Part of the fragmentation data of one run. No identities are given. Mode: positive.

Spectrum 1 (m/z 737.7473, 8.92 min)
> 20 %: 737.748, 88.113, 632.631 | 5–20 %: 650.642 | ≤ 5 %: 264.271, 614.624, 702.568

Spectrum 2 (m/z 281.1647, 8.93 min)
> 20 %: 151.028, 150.026, 149.023, 281.165 | 5–20 %: 207.093, 206.088 | ≤ 5 %: 205.087, 121.030, 122.034, 123.034

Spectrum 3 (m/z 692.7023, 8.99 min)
> 20 %: 692.699, 414.270, 413.263 | 5–20 %: 657.585, 301.141, 302.145, 369.336, 674.679, 59.062 | ≤ 5 %: 341.304, 391.323, 675.602, 675.577, 634.651

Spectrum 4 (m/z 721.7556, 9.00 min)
> 20 %: 686.615 | 5–20 %: 422.370, 704.623, 339.289, 340.291, 421.365, 721.752, 397.273 | ≤ 5 %: 450.399, 449.395

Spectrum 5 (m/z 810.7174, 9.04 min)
> 20 %: 810.709, 577.519, 549.488, 750.626, 565.475 | 5–20 %: 537.450, 523.474, 551.496, 519.441, 521.459, 793.698, 493.421, 184.074, 313.272

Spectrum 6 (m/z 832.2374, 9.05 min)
> 20 %: 832.238, 355.068 | 5–20 %: 772.604, 281.051, 691.658 | ≤ 5 %: 503.105, 221.083, 341.019, 415.035, 429.091, 267.002, 207.033, 577.117, 573.485

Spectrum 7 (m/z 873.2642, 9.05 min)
> 20 %: 873.265 | 5–20 %: 184.072, 575.508, 688.625, 786.589, 855.755, 59.064, 603.519, 601.520, 838.693, 588.488 | ≤ 5 %: 604.535, 856.767, 603.555

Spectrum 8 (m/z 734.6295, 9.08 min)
> 20 %: 734.626 | 5–20 %: 465.390, 435.345, 184.073, 409.329 | ≤ 5 %: 463.378, 491.405, 517.420, 545.456, 437.358, 573.487, 493.413, 629.558, 687.657

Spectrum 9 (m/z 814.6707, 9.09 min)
> 20 %: 814.663 | 5–20 %: 629.549, 197.081, 524.472, 525.476, 184.073, 523.464 | ≤ 5 %: 797.720, 522.456, 551.484, 341.311, 779.708, 521.450, 797.627

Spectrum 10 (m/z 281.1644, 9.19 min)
> 20 %: 151.028, 150.027, 149.023, 281.164 | 5–20 %: 207.092, 206.091 | ≤ 5 %: 123.032, 205.088, 121.029

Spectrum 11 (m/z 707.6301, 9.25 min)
> 20 %: 707.625, 689.684, 429.236 | 5–20 %: 425.373, 384.337, 321.332, 407.364, 339.348, 690.597, 689.625, 317.112 | ≤ 5 %: 161.131, 322.339, 671.685

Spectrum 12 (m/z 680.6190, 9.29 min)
> 20 %: 680.619 | 5–20 %: 663.451, 662.667, 607.389 | ≤ 5 %: 551.328, 495.267, 293.303, 265.271, 644.654, 292.300, 678.443, 439.204

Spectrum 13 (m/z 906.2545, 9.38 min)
> 20 %: 906.255 | 5–20 %: 429.089, 355.069, 589.517, 603.535 | ≤ 5 %: 341.018, 871.764, 870.761, 281.050, 221.084, 889.778, 503.106, 604.535, 588.504

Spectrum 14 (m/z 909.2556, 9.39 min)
> 20 %: 909.252 | 5–20 %: 577.518, 431.089 | ≤ 5 %: 591.511, 430.088, 575.508, 601.515, 429.090, 578.526, 858.757, 356.075, 355.068, 857.749, 576.502

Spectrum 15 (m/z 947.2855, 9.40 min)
> 20 %: 947.286 | ≤ 5 %: 59.063, 601.526, 944.794, 603.541, 896.740, 883.785, 641.517, 629.546, 577.492

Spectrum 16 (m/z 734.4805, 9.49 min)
> 20 %: 734.475, 603.532, 184.072, 575.500, 272.925 | 5–20 %: 629.210, 699.620, 575.474, 717.461, 717.628, 609.235, 593.570, 369.354 | ≤ 5 %: 717.599

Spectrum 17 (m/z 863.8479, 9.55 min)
> 20 %: 863.844, 604.533, 564.468, 603.530 | 5–20 %: 563.472, 591.527, 577.519, 88.113, 578.517, 549.487, 576.508, 565.478, 575.497, 563.506

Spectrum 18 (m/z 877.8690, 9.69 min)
> 20 %: 577.517, 578.518, 795.644, 604.534, 605.546, 603.534 | 5–20 %: 859.755, 575.496, 790.767, 88.114, 859.811, 860.776, 860.743, 575.519

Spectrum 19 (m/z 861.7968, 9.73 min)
> 20 %: 578.519, 550.489, 577.518, 844.711, 549.490, 88.113, 576.504 | 5–20 %: 826.691, 575.505, 548.478, 574.488, 313.271, 760.581, 795.648

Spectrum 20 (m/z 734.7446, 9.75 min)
> 20 %: 734.735, 716.723, 184.073 | 5–20 %: 716.767, 369.350 | ≤ 5 %: 698.723, 717.713, 368.392, 732.384, 366.368, 717.602, 717.679, 313.291, 350.383

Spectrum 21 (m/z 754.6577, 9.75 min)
> 20 %: 509.449, 495.442, 481.423, 523.463, 508.441, 510.460 | 5–20 %: 480.415, 695.458, 409.377, 524.477, 537.483, 613.511, 571.481, 455.401

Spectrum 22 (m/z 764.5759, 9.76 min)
> 20 %: 764.571, 495.438, 729.671, 521.454, 493.426, 465.396, 519.438 | 5–20 %: 491.405, 547.469, 549.485, 102.128, 339.288, 523.474, 575.504

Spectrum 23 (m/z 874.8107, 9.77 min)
> 20 %: 575.499, 589.515, 603.533, 563.501, 591.526, 88.113 | 5–20 %: 857.724, 561.486, 577.508, 339.293 | ≤ 5 %: 689.629, 102.129, 787.599, 601.518

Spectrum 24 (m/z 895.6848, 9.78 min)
> 20 %: 606.553, 605.549, 578.516, 860.768, 878.782, 576.504 | 5–20 %: 577.523, 549.481, 575.500, 550.479, 594.514, 580.535, 595.521, 548.475

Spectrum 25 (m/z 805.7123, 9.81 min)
> 20 %: 523.527, 536.474, 787.771, 522.523, 534.458, 541.537, 535.470, 562.489, 548.472, 506.428, 533.455, 576.505, 540.532, 508.443

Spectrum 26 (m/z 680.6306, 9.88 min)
> 20 %: 663.451, 680.628, 607.387, 551.328, 495.264 | 5–20 %: 409.383 | ≤ 5 %: 439.201, 663.608, 259.241

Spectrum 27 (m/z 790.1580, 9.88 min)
> 20 %: 521.453, 519.442, 605.551, 549.478, 521.475, 547.467, 772.734, 649.539, 491.408, 523.469 | 5–20 %: 605.572, 184.070, 185.075, 575.502

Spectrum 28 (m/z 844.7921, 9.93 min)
> 20 %: 573.486, 547.471, 545.456, 601.518, 575.501, 827.711, 603.533 | 5–20 %: 519.441, 311.259, 809.702, 339.290, 263.238, 574.492, 599.503

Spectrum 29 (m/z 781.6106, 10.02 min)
> 20 %: 508.441, 538.489, 536.470, 781.603, 510.463, 522.459, 524.473, 552.505, 507.435, 509.456, 535.474, 550.488, 564.509, 537.483

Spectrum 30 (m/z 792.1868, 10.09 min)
> 20 %: 521.452, 549.479, 493.415, 519.442, 523.467, 575.494, 547.485 | 5–20 %: 547.466, 651.534, 577.521, 549.508, 521.478, 495.436, 493.438

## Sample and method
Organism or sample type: Homo sapiens
Method: positive mode QTOF lipidomics
Medium: delipidated serum DMEM
Genotype: empty vector control
Treatment: oleic acid 200 uM
Material: cultured hepatoma cells
Time: 24 h
Strain: HuH-7 Lok
Dataset: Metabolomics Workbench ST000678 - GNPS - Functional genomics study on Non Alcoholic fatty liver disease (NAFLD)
